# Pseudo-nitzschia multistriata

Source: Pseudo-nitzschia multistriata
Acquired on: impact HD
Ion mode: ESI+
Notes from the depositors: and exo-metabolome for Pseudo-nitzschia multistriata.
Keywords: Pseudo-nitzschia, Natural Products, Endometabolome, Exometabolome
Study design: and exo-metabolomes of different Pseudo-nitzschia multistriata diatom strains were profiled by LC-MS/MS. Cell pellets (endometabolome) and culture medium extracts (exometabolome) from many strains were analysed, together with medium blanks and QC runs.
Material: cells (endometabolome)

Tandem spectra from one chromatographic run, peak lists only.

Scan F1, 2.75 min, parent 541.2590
      M/Z    I(rel)
 541.2592       100
 539.2438         6
 538.2355         1
 523.2523         2
 469.1933         1
 447.1347         1
 430.1662         1
 429.1668         2
 417.1474         1
 403.1515         2
 402.1404         1
 379.2006         2
 321.1935         1
 285.0716         1
 279.1724         2
 278.1724         9
 274.1304         1
 259.0584         1
 233.1088         5
 219.0927         1
 191.0454         2
 184.0451        14
 163.0413         1
 161.0172         1
 158.0621         1
 149.0615         2
 137.0246         1
 133.0664         2
 131.0497         2
 126.9914         2
 124.9624         1
 111.0399         1
 109.0591         2
 109.0260         2
 104.0669         4
  86.0531         2

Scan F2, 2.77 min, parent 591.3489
      M/Z    I(rel)
 279.1756        22
 278.1722       100
 234.1141         3
 233.1104        16
 191.0583         2
 184.0450         4
 105.0282         2

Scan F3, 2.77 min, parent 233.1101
      M/Z    I(rel)
 233.1094        54
 231.0957         4
 219.0854         9
 218.0844       100
 217.0776        49
 216.0695        13
 215.0611         9
 206.0777         7
 205.0739        39
 204.0659        52
 203.0596        81
 202.0507        18
 192.0663        16
 191.0582        96
 190.0526        10
 189.0446         5
 179.0542        11
 178.0492        33
 173.0986         5
 165.0394         5
 155.0521        30
 155.0286         9
 152.0279         4
 145.0670         7
 141.0355        10
 131.0519         5
 129.0333        17
 128.0254         8
 119.0503         4
 117.0312        37
 115.0149        16
 105.0288        40
 105.0073         5
  95.0041         5
  92.0157         6
  91.0096        55

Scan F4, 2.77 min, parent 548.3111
      M/Z    I(rel)
 548.3134        22
 532.3016         4
 530.3040         3
 514.2933         5
 505.3149         3
 504.3223         6
 489.2209         3
 487.3146         3
 486.3123         8
 442.2516         3
 319.2143         3
 279.1754        12
 278.1720        41
 233.1115         6
 230.0717         4
 229.1361         6
 228.0570         6
 211.1249         5
 187.0809         3
 186.0770         6
 185.0459         4
 185.0096        11
 184.0456       100
 170.0458         8
 157.0683         3
 155.0332         3
 145.0670        10
 142.0173         3
 141.0136        34
 128.0028         7
 126.9960         4
 124.9628         8
 117.0321         5
 104.0660        12
 102.0130        17
  95.0171         3

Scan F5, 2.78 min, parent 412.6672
      M/Z    I(rel)
 410.2602         3
 193.0599         3
 185.0117         3
 184.0423         3
 161.0668         3
 159.0494         2
 141.0126         2
 138.9968         9
 137.0601         3
 130.0025         2
 127.9992        13
 126.9952       100
 125.0615         2
 123.0381         2
 109.0618         3
  97.0235         2
  95.0163         2
  87.9949         2

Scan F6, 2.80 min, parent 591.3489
      M/Z    I(rel)
 280.1786         3
 279.1753        18
 278.1726       100
 234.1140         3
 233.1102        17
 191.0587         2
 184.0453        10

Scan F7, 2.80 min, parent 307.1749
      M/Z    I(rel)
 151.0435         6
 137.0617         5
 137.0244        11
 133.0663         2
 127.0756         5
 119.0471         5
 111.0399         2
 110.0647         7
 109.0611       100
 109.0246        19
  83.0400         3
  81.0238         3
  67.0046         3

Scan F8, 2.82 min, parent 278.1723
      M/Z    I(rel)
 278.1727        37
 234.1141        15
 233.1103        78
 231.0934         6
 219.0867        10
 218.0848        76
 217.0767        14
 216.0694         3
 207.0895         4
 206.0790        11
 205.0750        62
 204.0670        35
 203.0599        28
 193.0733        16
 192.0637        30
 191.0585       100
 190.0486         4
 180.0599         6
 179.0572        40
 178.0490        29
 156.0567         6
 155.0535        46
 153.0376         5
 141.0348        10
 130.0358         3
 129.0331        31
 128.0249         6
 118.0342         7
 117.0316        76
 115.0153        13
 106.0323         3
 105.0290        59
 103.0135         4
  92.0134         5
  91.0110        47
  84.0357         6

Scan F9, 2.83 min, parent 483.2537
      M/Z    I(rel)
 323.2100        17
 321.1913        45
 231.1508        54
 230.1399        19
 229.1352        84
 213.1385        32
 212.1269        13
 211.1234        58
 203.1538        21
 201.1390        36
 187.1204        34
 185.1040        18
 183.0891        15
 173.1015        13
 171.0865        23
 169.0711        25
 161.0660        13
 159.0848        21
 157.0702        29
 155.0535        15
 149.0630        17
 147.0845        33
 147.0473        13
 145.0678       100
 143.0524        37
 141.0347        13
 135.0464        16
 133.0651        55
 132.0537        12
 131.0498        86
 129.0338        18
 119.0473        31
 117.0306        29
 105.0286        27
  93.0260        12
  91.0106        18

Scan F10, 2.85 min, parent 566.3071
      M/Z    I(rel)
 566.3079        15
 548.2960         2
 534.2791         3
 185.0475         5
 184.0453       100
 124.9625         3
 104.0659        15
  86.0516         3

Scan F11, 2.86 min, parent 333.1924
      M/Z    I(rel)
 163.0445        17
 161.0649         3
 159.0851         3
 151.0419         2
 149.0270         2
 145.0663         3
 143.0528         2
 137.0615         5
 136.0498         6
 135.0452        48
 133.0664         3
 131.0492         4
 127.0743         4
 119.0484         3
 117.0306         3
 110.0646         7
 109.0612       100
 109.0242         3
 107.0450        10
 105.0298         5
  95.0061         3
  93.0265         2
  91.0113         6
  83.0404         4
  81.0238         3

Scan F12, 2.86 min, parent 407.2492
      M/Z    I(rel)
 407.2497       100
 229.1015        28
 209.1064        34
 203.1180        32
 199.0839        61
 197.1060        31
 195.0912        42
 183.0893        54
 181.0720        40
 173.1039        29
 173.0644        28
 171.0876        54
 169.0698        53
 165.0611        51
 161.0645        50
 159.0850        97
 159.0499        26
 157.0696        74
 156.0625        43
 155.0534        38
 151.0428        71
 149.0626        46
 147.0460        33
 145.0673        86
 144.0593        40
 143.0507        91
 135.0441        31
 133.0660        45
 131.0490        55
 126.9965        72
 121.0634        31
 119.0480        54
 109.0253        37
 107.0447        31
 105.0291        55
  95.0071        67
